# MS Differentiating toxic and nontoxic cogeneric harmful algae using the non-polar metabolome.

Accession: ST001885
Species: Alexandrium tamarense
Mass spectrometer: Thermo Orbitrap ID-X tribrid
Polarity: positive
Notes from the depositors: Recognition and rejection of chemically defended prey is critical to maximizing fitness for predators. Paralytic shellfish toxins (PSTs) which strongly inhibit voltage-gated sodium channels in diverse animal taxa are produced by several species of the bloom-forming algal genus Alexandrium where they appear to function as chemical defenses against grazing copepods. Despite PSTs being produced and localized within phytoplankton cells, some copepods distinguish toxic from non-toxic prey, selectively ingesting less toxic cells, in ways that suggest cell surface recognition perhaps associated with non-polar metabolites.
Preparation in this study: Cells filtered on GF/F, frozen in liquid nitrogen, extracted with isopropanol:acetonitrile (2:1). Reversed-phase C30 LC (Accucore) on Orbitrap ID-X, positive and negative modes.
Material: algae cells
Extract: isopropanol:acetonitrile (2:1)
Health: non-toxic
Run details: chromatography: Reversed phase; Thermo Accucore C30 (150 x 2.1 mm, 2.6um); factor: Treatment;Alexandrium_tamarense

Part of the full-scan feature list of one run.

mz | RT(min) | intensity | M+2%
978.667 | 2.48 | 6.7e5 | 22
665.418 | 2.48 | 4.8e5 | -
918.630 | 2.48 | 4.3e5 | -
714.494 | 2.48 | 3.8e5 | -
564.447 | 2.48 | 3.3e5 | -
609.413 | 2.48 | 2.8e5 | -
664.478 | 2.49 | 8.1e5 | -
902.395 | 2.49 | 6.2e5 | 26
409.452 | 2.49 | 5.6e5 | -
883.570 | 2.49 | 4.3e5 | -
930.426 | 2.49 | 4.1e5 | -
471.452 | 2.49 | 4.0e5 | -
972.473 | 2.49 | 3.9e5 | -
661.408 | 2.49 | 2.9e5 | -
904.594 | 2.50 | 2.9e6 | 17
554.463 | 2.50 | 2.3e6 | -
688.494 | 2.50 | 9.4e5 | -
730.541 | 2.50 | 3.1e5 | -
656.452 | 2.50 | 2.9e5 | -
784.573 | 2.50 | 2.9e5 | -
450.379 | 2.50 | 2.8e5 | -
886.583 | 2.51 | 2.2e6 | -
805.566 | 2.51 | 1.1e6 | -
713.462 | 2.51 | 6.7e5 | 88
700.478 | 2.51 | 5.2e5 | -
760.536 | 2.51 | 4.8e5 | -
566.463 | 2.51 | 4.8e5 | -
770.557 | 2.51 | 4.1e5 | -
705.434 | 2.51 | 3.6e5 | -
660.462 | 2.51 | 3.4e5 | -
640.500 | 2.51 | 2.9e5 | -
473.431 | 2.51 | 2.1e6 | -
786.552 | 2.51 | 1.6e6 | -
487.447 | 2.51 | 9.0e5 | -
652.500 | 2.51 | 8.7e5 | -
784.476 | 2.51 | 8.4e5 | -
430.364 | 2.51 | 6.6e5 | -
429.405 | 2.51 | 6.3e5 | -
749.439 | 2.51 | 5.1e5 | -
619.418 | 2.51 | 3.1e5 | -
510.436 | 2.52 | 2.7e6 | -
756.541 | 2.52 | 1.1e6 | -
752.510 | 2.52 | 5.3e5 | -
346.310 | 2.52 | 4.3e5 | -
862.604 | 2.52 | 3.7e5 | -
645.413 | 2.52 | 3.3e5 | -
452.494 | 2.52 | 3.0e5 | -
844.594 | 2.52 | 3.0e5 | -
964.651 | 2.53 | 2.2e6 | 24
854.614 | 2.53 | 1.7e6 | 19
962.648 | 2.53 | 1.1e6 | -
780.541 | 2.53 | 7.8e5 | -
466.410 | 2.54 | 2.5e6 | -
500.374 | 2.54 | 2.0e6 | 6
505.329 | 2.54 | 6.6e5 | -
950.635 | 2.54 | 6.2e5 | -
666.515 | 2.54 | 3.1e5 | -
494.442 | 2.54 | 2.9e5 | -
962.648 | 2.55 | 1.9e6 | -
934.617 | 2.55 | 9.6e5 | 36
917.591 | 2.55 | 9.5e5 | 31
608.473 | 2.55 | 8.1e5 | -
471.366 | 2.55 | 4.4e5 | -
841.579 | 2.55 | 3.2e5 | -
483.347 | 2.55 | 3.0e5 | -
714.446 | 2.56 | 2.1e6 | 6
882.609 | 2.56 | 6.9e5 | -
522.436 | 2.56 | 6.8e5 | -
386.327 | 2.56 | 3.4e5 | -
605.397 | 2.56 | 3.2e5 | -
422.384 | 2.57 | 1.5e6 | -
312.326 | 2.57 | 1.4e6 | -
628.473 | 2.57 | 5.8e5 | -
405.357 | 2.57 | 5.2e5 | -
934.553 | 2.57 | 3.7e5 | -
450.415 | 2.57 | 3.7e5 | -
881.648 | 2.57 | 3.5e5 | -
804.562 | 2.58 | 2.1e6 | -
789.571 | 2.58 | 1.5e6 | 9
802.477 | 2.58 | 1.2e6 | -
830.578 | 2.58 | 1.1e6 | -
427.339 | 2.58 | 5.6e5 | -
772.573 | 2.58 | 3.8e5 | -
863.615 | 2.58 | 3.4e5 | -
833.597 | 2.59 | 1.8e6 | 6
974.584 | 2.59 | 1.5e6 | -
702.494 | 2.59 | 7.2e5 | -
972.549 | 2.59 | 6.2e5 | -
922.553 | 2.59 | 6.1e5 | 32
1019.495 | 2.59 | 4.7e5 | -
1004.719 | 2.59 | 3.9e5 | 28
605.420 | 2.59 | 3.9e5 | -
754.526 | 2.59 | 3.9e5 | -
898.641 | 2.59 | 3.7e5 | -
908.625 | 2.59 | 3.7e5 | -
1875.071 | 2.60 | 2.2e6 | 63
852.599 | 2.60 | 1.9e6 | -
396.326 | 2.60 | 8.3e5 | -
848.589 | 2.60 | 7.1e5 | -
984.677 | 2.60 | 6.2e5 | -
